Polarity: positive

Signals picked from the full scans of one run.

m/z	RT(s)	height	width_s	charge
1043.558	49	6.9e1	4	-
1095.510	49	9.5e1	3	-
1198.473	49	8.8e1	3	-
931.570	50	1.2e2	3	-
426.792	50	1.1e2	4	-
1097.511	50	8.8e1	2	-
104.356	50	7.2e1	4	-
1132.533	50	4.9e1	3	-
395.062	50	4.5e1	6	-
515.698	51	9.2e1	4	-
627.775	51	7.7e1	3	-
221.021	51	5.8e1	4	-
1031.596	51	5.8e1	4	-
611.796	51	5.4e1	2	-
120.066	51	9.7e1	11	-
483.915	51	8.6e1	3	-
102.056	51	8.5e1	6	-
1151.465	51	5.0e1	2	-
214.842	51	3.2e1	3	-
775.719	51	3.1e1	4	-
214.059	52	7.0e1	3	-
203.052	52	6.7e1	5	-
313.794	52	6.4e1	3	-
282.017	52	5.8e1	5	-
159.077	52	4.5e1	6	-
281.051	52	4.7e1	3	-
355.082	53	3.5e1	3	-
174.889	53	3.3e1	4	-
395.054	53	3.0e1	4	-
323.072	54	9.6e1	3	-
293.062	54	5.0e1	5	-
545.018	54	9.2e1	2	-
466.041	54	4.3e1	6	-
644.082	55	1.2e2	3	-
614.925	55	1.1e2	4	-
501.954	55	1.1e2	4	-
527.158	55	7.4e1	4	-
490.174	55	7.3e1	7	-
652.229	55	7.0e1	7	-
462.182	55	4.5e1	6	-
127.040	55	4.3e1	11	-
497.991	55	9.8e1	5	-
517.968	55	6.6e1	6	-
649.890	55	5.8e1	3	-
448.162	55	4.5e1	6	-
576.951	55	3.9e1	4	-
647.973	55	3.4e1	3	-
460.030	56	8.3e1	3	-
247.044	56	7.8e1	8	-
937.016	56	7.0e1	3	-
783.098	56	1.2e2	5	1
141.018	56	1.1e2	6	-
515.100	56	6.5e1	4	-
179.049	56	5.8e1	5	-
939.022	56	4.7e1	6	-
157.012	56	3.9e1	10	-
499.115	56	3.7e1	4	-
115.039	56	3.4e1	8	-
149.932	56	2.9e1	7	-
189.039	57	5.2e1	7	-
460.199	57	3.8e1	4	-
258.110	57	3.3e1	3	-
951.006	58	1.2e2	5	1
307.076	58	3.6e1	3	-
276.000	58	3.2e1	5	-
745.141	58	1.0e2	3	-
182.033	58	8.8e1	6	-
482.106	58	8.5e1	6	-
557.115	58	8.1e1	5	-
332.132	58	7.0e1	6	-
555.127	58	6.1e1	3	-
656.060	58	6.0e1	6	-
479.028	58	5.3e1	4	-
380.079	58	5.2e1	5	-
249.040	58	5.0e1	6	-
461.029	58	4.8e1	5	-
683.142	58	4.8e1	5	-
399.047	58	4.6e1	6	-
871.048	58	4.6e1	4	-
129.018	58	4.5e1	5	-
132.048	58	4.4e1	6	-
746.132	58	4.2e1	5	-
340.084	58	4.1e1	4	-
128.053	58	4.0e1	3	-
118.034	58	3.7e1	5	-
587.116	58	3.6e1	3	-
642.060	58	3.3e1	4	-
675.026	58	3.0e1	4	-
256.081	59	1.2e2	3	-
913.059	59	1.2e2	4	-
935.039	59	1.1e2	3	-
972.983	59	1.1e2	3	1
482.111	59	1.1e2	5	-
700.041	59	1.1e2	7	-
966.990	59	9.6e1	5	-
822.076	59	9.1e1	5	-
820.098	59	9.1e1	3	-
438.056	59	9.0e1	4	-
931.042	59	9.0e1	4	-
686.060	59	8.9e1	3	-
